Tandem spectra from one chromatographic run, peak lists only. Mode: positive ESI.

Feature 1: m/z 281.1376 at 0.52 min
**big peaks** 238.0858
**mid-size peaks** 210.0553, 210.0918, 182.0599
**small peaks** 239.0883, 211.0578, 211.0951, 183.0644, 240.0931

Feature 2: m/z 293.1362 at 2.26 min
**big peaks** 236.0697
**mid-size peaks** 268.0620, 168.0821, 268.1005
**small peaks** 293.1355, 180.0828, 200.0677, 123.0401, 235.0895, 84.9595

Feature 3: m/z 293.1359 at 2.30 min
**big peaks** 236.0713, 268.0612
**mid-size peaks** 237.1100, 180.0815, 123.0788, 168.0805, 200.0712
**small peaks** 235.0927, 208.0374, 124.9933, 291.1547, 158.9942, 249.1056, 237.0654

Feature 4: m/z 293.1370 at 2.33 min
**big peaks** 236.0700
**mid-size peaks** 168.0845, 268.0614, 235.1259, 237.1057, 181.0843
**small peaks** 139.0775, 228.1045, 240.0609, 123.0782, 200.0704, 161.0982, 131.0047, 141.0493

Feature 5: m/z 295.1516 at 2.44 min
**big peaks** 236.0698, 268.0603
**mid-size peaks** 237.1072, 237.0730, 268.0986, 123.0785, 235.1288, 168.0810, 295.1497
**small peaks** 179.0713, 180.0800, 195.0238, 254.0788, 270.0652

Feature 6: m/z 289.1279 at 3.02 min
**big peaks** 108.0442, 156.0111, 92.0501
**small peaks** 132.0140, 158.0087, 109.0471, 93.0530, 157.0137, 110.0579, 65.0386, 287.0142, 123.0810, 80.0497, 130.0162

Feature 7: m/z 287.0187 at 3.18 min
**big peaks** 108.0451, 156.0114
**mid-size peaks** 92.0488
**small peaks** 157.0172, 139.0069, 130.0187, 93.0513, 147.0820, 203.0627, 123.0790, 205.0397, 110.0603, 83.0511, 131.0034

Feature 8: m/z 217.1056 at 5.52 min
**big peaks** 184.1117, 212.1068
**mid-size peaks** 162.0896, 190.0866, 213.1077, 189.1148, 84.9963
**small peaks** 185.1164, 188.1081, 123.0811, 103.0064, 156.0796, 134.0600, 172.1105

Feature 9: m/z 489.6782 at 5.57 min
**big peaks** 342.1173, 328.1019, 268.0964, 333.1132
**mid-size peaks** 314.0871, 319.0972, 343.1183
**small peaks** 334.1122, 388.1071, 269.1013, 305.0841, 337.1278, 123.0803, 209.0779

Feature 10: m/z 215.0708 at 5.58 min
**big peaks** 212.1068, 184.1118
**mid-size peaks** 162.0933, 213.1100, 189.1147
**small peaks** 84.9964, 190.0875, 188.0684, 123.0787, 172.1154, 185.1166, 159.0412, 168.0767, 84.9573

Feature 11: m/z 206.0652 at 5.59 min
**big peaks** 184.1126
**mid-size peaks** 156.0826
**small peaks** 107.0897, 139.0037, 150.0659, 196.1061, 135.0813, 171.0333

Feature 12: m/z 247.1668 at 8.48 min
**big peaks** 124.0864
**mid-size peaks** 165.1145, 148.0883
**small peaks** 125.0891, 109.0655, 121.0979, 107.0617, 191.0630, 160.0858

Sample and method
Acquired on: maXis
Preparation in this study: Plasma extracted with methanol, resuspended in 50% methanol; RP-HPLC C18 column, LC-MS/MS on maXis.
Sample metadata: run type: standard; method: RP-HPLC C18, LC-MS/MS, maXis; material: standard mix
Title: HE test - plasma - untargeted MS
MassIVE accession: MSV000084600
